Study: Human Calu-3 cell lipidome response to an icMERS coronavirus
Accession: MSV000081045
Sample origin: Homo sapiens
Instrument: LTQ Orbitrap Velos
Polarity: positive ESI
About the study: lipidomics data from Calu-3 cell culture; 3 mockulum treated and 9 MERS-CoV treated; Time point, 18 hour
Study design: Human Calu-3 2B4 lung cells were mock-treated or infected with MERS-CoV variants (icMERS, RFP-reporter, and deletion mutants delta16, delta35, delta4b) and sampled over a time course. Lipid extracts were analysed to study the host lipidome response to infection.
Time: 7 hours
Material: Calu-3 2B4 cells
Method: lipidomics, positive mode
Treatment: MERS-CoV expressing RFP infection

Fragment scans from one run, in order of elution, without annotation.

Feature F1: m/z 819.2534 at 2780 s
<masses>391.2853 433.3247 459.3733 461.2975 462.3491 463.2825 464.4341 481.3196 488.2960 505.4104 507.3281 535.5584 536.5086 537.4518 554.8098 586.3555 620.0146 633.7231 634.6309 635.5149 660.9260 665.8514 668.3575 669.0488 673.6382 721.6012 734.0882 747.0067 756.7808 757.7623 759.4147 760.6073 794.1316 801.1137 801.7195 802.7702</masses>
<heights>62 127 72 51 43 59 52 58 48 41 249 34 34 43 66 41 36 47 999 35 34 33 36 34 55 74 71 76 45 74 52 98 34 104 347 87</heights>

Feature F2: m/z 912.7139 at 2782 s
<masses>286.9468 309.1740 463.3589 539.0871 606.3002 608.2494 619.3818 630.5044 631.6025 632.3633 645.8380 651.6391 652.5637 665.7249 759.2924 767.5630 772.8290 794.8972 795.7585 805.1248 811.6448 825.6045 826.7252 827.6631 828.6486 843.4734 851.1143 852.7737 853.7188 855.7575 868.0220 868.8235 876.4307 886.3636 894.7706 895.6220</masses>
<heights>165 118 129 102 133 142 107 243 110 500 222 124 439 131 103 242 174 184 101 123 107 999 336 779 272 201 196 251 299 103 140 174 132 158 476 292</heights>

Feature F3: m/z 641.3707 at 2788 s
<masses>194.9880 319.3171 341.1237 353.3703 361.2896 367.2787 385.2564 427.2766 437.3775 469.4784 480.8016 497.2454 501.3170 506.3655 512.7874 517.5267 523.4024 543.4631 554.8295 556.0508 557.0262 559.5345 581.5239 582.8250 583.6595 596.9805 597.5934 599.3967 605.6199 606.7068 622.4954 623.5651 624.6110 627.1786 630.8594 632.1495</masses>
<heights>514 59 128 98 74 113 69 83 68 255 91 82 66 117 62 555 84 67 82 160 62 104 226 107 337 144 92 72 204 67 64 999 950 63 93 70</heights>

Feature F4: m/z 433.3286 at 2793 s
<masses>83.0413 84.9704 99.0331 126.9664 140.9995 148.9089 238.9300 275.0157 289.0663 293.1317 307.0962 313.3687 318.9330 320.9066 322.8688 345.0498 374.9097 377.1076 389.3739 391.2300 397.4081 415.2471 416.1717 417.1097</masses>
<heights>32 328 155 487 644 613 22 999 932 232 234 26 42 173 132 24 33 39 42 30 67 351 183 22</heights>

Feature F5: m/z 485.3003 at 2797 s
<masses>149.0705 181.1383 212.1716 229.1536 255.0645 295.2022 297.1396 325.2827 329.3532 338.9964 347.2315 349.1849 353.3790 359.3051 390.4140 393.3263 395.3382 399.8885 403.1848 411.4327 424.8031 425.4424 427.3313 428.3765 439.4922 441.2458 443.4564 448.9371 450.5149 457.5391 466.4383 467.4389 468.3383 476.3509 477.2691</masses>
<heights>27 21 20 22 31 44 22 47 29 28 22 20 26 43 38 33 69 41 28 41 40 59 53 45 27 38 32 29 27 46 142 999 178 61 34</heights>

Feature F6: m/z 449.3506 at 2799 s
<masses>85.0715 99.0328 100.0616 101.0523 141.0308 142.0778 143.1323 149.0986 149.9435 150.9751 289.2407 290.1901 291.1363 307.2248 308.1857 309.2082 383.4135 389.2681 391.3010 431.4255</masses>
<heights>342 286 147 23 925 675 153 68 46 24 354 943 999 53 184 209 28 27 34 186</heights>

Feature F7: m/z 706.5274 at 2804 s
<masses>184.0355 185.0198 186.0086 259.0688 260.1436 469.3802 470.3851 633.6177 688.7505</masses>
<heights>999 218 129 49 21 62 96 40 49</heights>

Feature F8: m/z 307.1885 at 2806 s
<masses>71.0755 99.0402 141.0869 148.9718 167.0139 289.1795</masses>
<heights>68 74 174 999 289 279</heights>

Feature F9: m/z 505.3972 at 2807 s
<masses>109.0567 149.0969 153.1313 199.0419 203.1180 222.2081 269.3203 279.2675 300.7765 329.3492 353.4178 365.3814 417.3499 420.9129 423.5113 429.9110 431.3978 441.5089 443.5122 445.8925 446.9893 463.6784 469.5131 487.5353 488.3912 490.0965 496.9112</masses>
<heights>26 30 35 58 25 30 32 64 24 27 80 53 69 42 31 32 58 46 32 73 70 103 40 999 170 44 489</heights>

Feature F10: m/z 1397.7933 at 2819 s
<masses>696.3672 697.3394 885.7277 1250.8643 1251.8407 1252.8285</masses>
<heights>177 233 186 999 658 179</heights>

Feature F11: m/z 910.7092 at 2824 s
<masses>283.1723 451.2186 455.2966 549.0976 606.8042 627.5336 628.8076 629.6370 648.6416 650.6968 651.7001 728.5095 768.4879 790.8656 791.6873 792.5352 804.8259 823.5698 826.4992 834.4542 835.7411 836.9711 849.7653 850.5234 852.0176 852.9833 868.2522 873.5831 874.7305 875.6725 878.9609 880.4641 882.9408 892.7828 893.6906 902.4297</masses>
<heights>270 248 311 284 326 516 275 271 957 653 384 473 248 300 312 566 431 951 425 249 258 352 252 407 999 474 481 387 253 408 485 570 364 989 927 442</heights>

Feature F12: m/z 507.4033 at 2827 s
<masses>184.1052 197.1067 225.0273 241.2580 253.1153 295.2163 313.9597 321.2161 349.1396 377.3305 409.3851 422.0267 425.3324 433.4639 436.4548 445.5085 447.3582 448.5165 449.2980 450.1927 471.6912 476.3506 489.4897 490.5433 491.4658 499.1897</masses>
<heights>20 21 49 22 47 43 27 33 21 22 27 34 20 52 21 31 175 93 36 86 87 25 999 182 35 49</heights>

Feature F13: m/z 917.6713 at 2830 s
<masses>469.3579 470.3330 471.3416 900.0469</masses>
<heights>584 999 563 21</heights>

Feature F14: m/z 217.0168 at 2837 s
<masses>111.0143 114.1118 114.9652 118.9670 129.1687 131.0601 153.0627 155.0303 157.0371 157.9577 159.0404 172.1772 173.1057 174.1668 175.0685 176.0392 198.9394</masses>
<heights>110 23 58 26 20 29 36 450 999 58 38 24 497 40 91 98 514</heights>

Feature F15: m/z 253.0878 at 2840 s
<masses>59.0155 94.9590 109.0981 123.0925 125.0763 135.1250 138.1647 139.1222 140.0541 151.0654 165.0570 169.0380 175.1210 177.0332 192.9589 195.0551 196.1776 197.1574 207.2467 209.0602 211.0207 217.1503 225.1208 234.2024 235.1361 236.2433</masses>
<heights>325 26 27 35 33 33 70 25 25 28 27 98 38 51 410 659 162 27 130 32 788 111 38 21 999 172</heights>

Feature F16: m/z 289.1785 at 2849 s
<masses>88.0676 93.0559 104.9998 106.1260 123.0894 128.9731 152.1123 160.9369 173.9405 176.1512 177.1650 185.8325 187.0468 189.1753 193.2253 201.1055 205.0180 207.1426 209.1341 211.1083 221.1913 228.2656 229.1100 230.1035 232.2908 233.2147 243.1624 245.2405 246.1364 253.2190 254.1172 259.1789 261.1717 271.0598 272.0001 273.1170</masses>
<heights>109 39 205 291 45 60 38 37 49 62 124 55 119 95 87 56 56 118 51 66 47 163 173 93 118 48 97 116 132 87 60 48 86 999 104 65</heights>

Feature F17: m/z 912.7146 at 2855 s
<masses>207.7749 283.0906 286.9927 297.3202 465.5475 576.5527 617.6187 649.7089 651.7289 652.7976 654.9543 671.6586 698.8565 724.1851 726.4559 727.6979 765.6556 793.7003 810.5427 825.7350 826.7635 827.7129 828.6701 830.8488 851.3735 852.5294 854.3292 855.9166 866.3280 867.8026 871.8860 882.4031 888.6054 894.8243 895.7005 904.5986</masses>
<heights>56 60 641 74 56 59 76 79 112 138 73 70 67 71 154 74 98 999 60 421 386 131 143 67 76 224 152 59 58 73 58 281 80 263 142 99</heights>

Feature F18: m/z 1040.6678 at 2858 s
<masses>518.4780 536.4810 537.2130 554.5796 621.3108 637.5950 654.2398 698.4256 709.3279 715.7048 776.6606 797.7020 860.5801 877.0468 878.7538 879.5598 891.7341 894.6301 907.0457 921.3758 925.2733 929.7028 949.1259 955.4774 956.2816 975.7222 980.5575 981.5469 982.6928 983.6266 1004.4736 1013.4561 1018.7148 1021.6648 1022.6298 1023.3619</masses>
<heights>52 355 21 30 22 32 27 47 23 34 22 67 127 29 72 27 25 46 24 21 26 64 23 254 27 51 46 44 47 48 56 25 22 22 999 129</heights>

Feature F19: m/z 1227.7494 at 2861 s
<masses>385.3670 502.3325 581.6046 587.6187 621.1730 685.6938 787.6642 820.6149 827.5975 844.7932 862.9174 876.6783 913.7013 918.6211 965.7867 967.5741 972.4398 983.9395 1016.7864 1041.5525 1063.7496 1066.0770 1094.8329 1096.3503 1138.5875 1143.0635 1168.5511 1169.7542 1170.7275 1182.2338 1183.4915 1186.7516 1191.3550 1196.8588 1209.5967 1218.9022</masses>
<heights>310 280 212 240 358 152 204 385 168 343 161 211 186 159 226 316 426 565 259 254 516 752 584 257 184 999 181 185 161 213 316 301 236 504 573 252</heights>

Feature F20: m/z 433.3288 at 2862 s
<masses>99.0345 127.0933 141.0251 148.9276 151.1337 167.0709 191.1789 208.9567 210.9420 238.9503 268.9599 273.1939 275.0260 279.3365 286.8610 289.1090 291.2146 293.1459 307.2317 313.2633 319.0622 321.0161 322.0832 322.9919 327.3054 345.1270 372.6737 373.3821 383.3764 387.4707 389.3075 397.3810 414.8021 415.4502 416.2822 424.9005</masses>
<heights>233 668 818 377 41 37 31 31 55 98 38 34 973 36 38 999 29 399 351 27 34 274 29 179 34 43 51 39 59 28 32 56 40 524 259 40</heights>

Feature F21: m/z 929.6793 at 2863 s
<masses>286.9460 287.9538 469.3446 483.4022 665.6267 666.7309</masses>
<heights>446 26 846 999 30 22</heights>

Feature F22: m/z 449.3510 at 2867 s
<masses>85.0698 86.0599 99.0560 100.0236 141.0788 142.0949 143.0624 148.9412 149.9454 150.9678 167.0687 168.0730 168.9995 286.9958 288.3335 289.2165 290.1958 291.1823 307.1628 308.2209 309.1889 337.3371 430.7235 431.4369 432.4427 433.1884</masses>
<heights>332 111 206 111 738 615 133 225 146 90 29 28 20 21 67 318 959 999 72 236 311 44 40 211 29 23</heights>

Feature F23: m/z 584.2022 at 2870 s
<masses>237.0790 238.0796 239.0756 311.0971 313.0949</masses>
<heights>999 317 570 40 43</heights>

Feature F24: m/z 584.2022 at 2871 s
<masses>237.0053 238.0108 239.0097 313.0733 373.1664 535.0959</masses>
<heights>195 83 138 28 42 999</heights>

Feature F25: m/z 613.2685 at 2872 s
<masses>239.1629 327.2980 339.9680 594.3221 595.5980 596.2937</masses>
<heights>720 292 366 46 281 999</heights>

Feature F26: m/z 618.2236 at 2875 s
<masses>327.1017 367.2841 369.3369 385.3833 400.9762 483.3557 485.5671 491.4597 502.4806 515.8748 516.5582 521.5464 529.5161 533.0955 543.5865 544.4303 555.6245 557.0039 557.8917 558.5170 559.4835 560.3944 572.6057 573.4658 574.6765 575.5312 576.2473 582.4870 583.5005 587.5330 589.9761 598.0057 599.5070 600.4993 601.4234 609.7354</masses>
<heights>51 47 64 68 47 51 62 44 57 42 54 46 53 87 53 44 88 153 92 190 154 133 54 65 80 74 48 50 150 117 72 48 747 999 364 59</heights>

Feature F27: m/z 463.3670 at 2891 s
<masses>83.0890 85.0327 86.1103 99.0180 100.0853 140.9480 142.0642 143.0660 148.9961 150.0612 154.9813 156.0732 157.1362 165.0505 193.0105 289.1141 290.0840 291.1030 295.1642 303.3203 304.1926 305.1167 307.1839 308.1504 309.2263 321.3529 322.2202 323.2126 351.1840 397.3572 403.3525 405.3540 417.3832 419.3410 445.3837 446.3202</masses>
<heights>119 417 171 477 280 541 458 207 154 90 282 296 58 153 431 232 608 512 102 123 310 417 147 419 421 147 320 580 95 64 128 69 76 220 999 481</heights>

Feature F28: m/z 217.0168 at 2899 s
<masses>111.0820 114.1322 115.1055 123.0470 130.0029 154.9870 157.0436 158.1560 161.1173 173.1259 175.0541 176.0672 185.2144 189.0803 198.2153 199.1171 200.1184</masses>
<heights>87 44 82 29 33 866 819 38 65 579 191 160 25 69 46 999 32</heights>

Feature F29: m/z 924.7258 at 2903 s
<masses>464.4309 568.3283 584.5314 587.1027 642.3072 646.2939 656.7872 668.3488 706.5250 758.8871 783.3152 787.3370 790.8096 804.6703 807.9835 811.9813 813.6100 819.6221 821.6055 836.9064 839.6920 840.6408 850.6159 862.5615 863.6667 864.7590 865.5635 866.6907 868.4913 878.6538 881.7340 882.7069 886.6720 906.5883 907.6873 916.4161</masses>
<heights>262 507 228 184 311 190 202 191 410 229 257 173 338 316 198 176 202 200 285 253 429 704 361 195 431 586 471 261 295 282 252 372 173 999 450 205</heights>

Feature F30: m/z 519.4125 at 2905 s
<masses>94.0119 164.8208 229.9990 276.7265 279.8886 384.2286 458.9306 460.4417 469.6638</masses>
<heights>931 850 946 833 788 817 899 774 999</heights>

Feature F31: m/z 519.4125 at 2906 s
<masses>195.2008 253.2612 295.2150 299.0398 311.3419 315.0568 335.1640 377.3548 378.3783 385.2636 393.2342 400.4803 407.2565 419.3371 424.3944 435.1137 442.4606 447.4171 449.3838 451.4186 457.4344 459.1948 460.4622 461.3413 463.2764 473.4987 475.4729 477.2522 483.5352 484.3500 500.4996 501.5677 502.3950 503.2557 508.4080 510.5976</masses>
<heights>35 34 33 30 31 27 28 36 29 36 55 39 48 66 37 25 29 46 45 27 48 124 26 151 39 61 32 60 37 43 40 999 232 42 50 40</heights>

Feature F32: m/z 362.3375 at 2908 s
<masses>153.0310 154.1258 155.0363 156.9454 160.0336 164.1860 166.2082 180.2021 186.1152 193.0634 205.1130 207.1865 214.1271 222.2732 231.2412 238.1085 258.2068 275.2743 276.2058 277.9749 288.2599 290.1917 292.2397 298.7691 302.3238 303.1552 316.1676 318.1857 320.2512 321.1897 327.3091 344.3526 345.3233 346.3893 348.2736 359.3123</masses>
<heights>114 90 125 94 88 120 238 111 131 100 96 103 150 89 192 143 100 215 294 159 106 96 180 130 643 281 228 158 422 120 325 999 825 272 99 91</heights>

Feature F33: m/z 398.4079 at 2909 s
<masses>114.0745 128.0560 170.1444 179.0688 193.1223 198.9889 202.2310 226.2272 255.1379 263.7160 267.1799 268.2841 269.0854 271.3361 272.1918 277.8614 288.1827 299.1423 309.3035 311.2669 314.0284 325.1084 327.1936 328.6812 337.3834 338.3157 339.2414 340.2441 348.3031 353.2913 362.2810 363.3419 366.4140 380.3584 381.3080 384.0429</masses>
<heights>26 31 31 44 27 162 24 22 67 34 35 71 30 35 46 33 29 999 33 59 33 61 23 25 29 49 97 103 33 26 57 90 36 575 340 52</heights>

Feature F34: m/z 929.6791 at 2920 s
<masses>145.1008 286.9899 325.2223 378.4589 469.3272 483.3430 512.9445 540.4143 649.3167 708.6276 719.7451 744.6537 760.0443 917.5522</masses>
<heights>37 421 42 37 862 999 48 48 41 53 50 42 41 42</heights>

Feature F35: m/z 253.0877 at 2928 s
<masses>59.0414 97.0564 108.9459 111.0737 121.0473 123.0880 125.1545 138.1308 143.1052 151.0724 153.0692 155.0726 165.1721 167.0439 169.0568 175.1143 177.0238 178.1771 179.2158 181.2022 191.1838 192.9881 194.1017 195.0507 196.1702 207.2307 210.9676 217.1708 225.2190 235.1333 236.1184</masses>
<heights>309 39 22 52 46 80 23 125 40 81 43 39 41 33 61 46 65 68 25 25 28 506 36 888 238 172 876 217 35 999 165</heights>

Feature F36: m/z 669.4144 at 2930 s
<masses>285.3179 311.3834 325.2064 427.4185 441.0832 451.2224 469.3826 475.5154 482.4972 484.5890 485.4968 519.4331 524.3598 539.5204 544.2557 545.8331 563.2615 565.1526 571.6493 575.4858 577.5079 581.3725 593.6166 605.6249 609.4178 611.4344 618.4168 622.6785 625.0063 625.7630 633.8745 640.6261 650.6741 651.5118 652.5234 660.6063</masses>
<heights>59 94 79 103 83 67 86 70 67 76 57 55 110 100 58 160 60 130 73 70 131 58 127 64 147 943 96 54 108 95 90 64 217 999 273 66</heights>

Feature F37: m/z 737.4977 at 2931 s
<masses>184.0760 185.1141 253.1889 321.1704 344.2101 379.4163 423.3352 465.4808 481.4021 482.4536 483.4793 507.1447 513.4701 520.6317 535.5441 598.8728 599.5063 604.5635 613.7934 623.4506 635.5742 639.5637 643.0189 643.7772 661.7906 663.6515 664.7450 675.2428 677.5291 678.5695 679.7637 693.5631 701.8527 718.8972 719.7440 720.6472</masses>
<heights>235 118 61 75 62 153 91 97 165 232 469 86 96 85 60 69 72 67 105 91 121 682 88 121 111 149 176 86 351 109 552 69 85 495 999 220</heights>

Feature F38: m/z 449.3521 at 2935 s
<masses>85.0464 86.0245 99.0978 100.0012 141.0790 142.0734 143.0237 148.9608 150.0176 151.0259 179.1306 197.1570 251.3040 263.2284 265.2959 275.1172 287.8925 289.1480 290.1740 291.1714 308.2074 309.2307 359.3532 383.4348 387.4764 389.2188 391.3668 399.4773 403.4642 406.0103 407.2977 413.3722 430.4737 431.4286 432.4195 433.3645</masses>
<heights>268 134 172 110 705 550 163 254 177 82 25 33 33 29 24 25 33 402 999 943 240 256 24 41 24 103 72 28 38 31 49 53 82 543 90 49</heights>

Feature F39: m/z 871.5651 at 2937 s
<masses>282.9858 487.2978 505.2825 585.4638 589.5043 611.5580 612.5588 686.7527 836.2819 853.6873</masses>
<heights>57 33 45 24 27 999 28 37 20 79</heights>

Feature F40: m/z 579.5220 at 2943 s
<masses>123.0221 134.9943 136.0933 137.0922 149.1728 150.1033 151.0556 152.0886 164.1207 165.1461 166.0485 221.2721 237.2014 238.2421 239.2637 240.1873 241.1949 247.2788 248.2898 265.2112 266.2083 267.2676 295.3328 296.3122 321.3096 322.3530 323.3861 324.4024 503.4783 504.5699 505.5390 519.4637 521.4349 522.5463 561.5417 562.5209</masses>
<heights>63 135 67 107 67 53 76 50 44 100 63 51 56 50 456 262 54 162 127 962 999 252 42 45 145 191 124 43 72 200 135 55 58 62 260 87</heights>
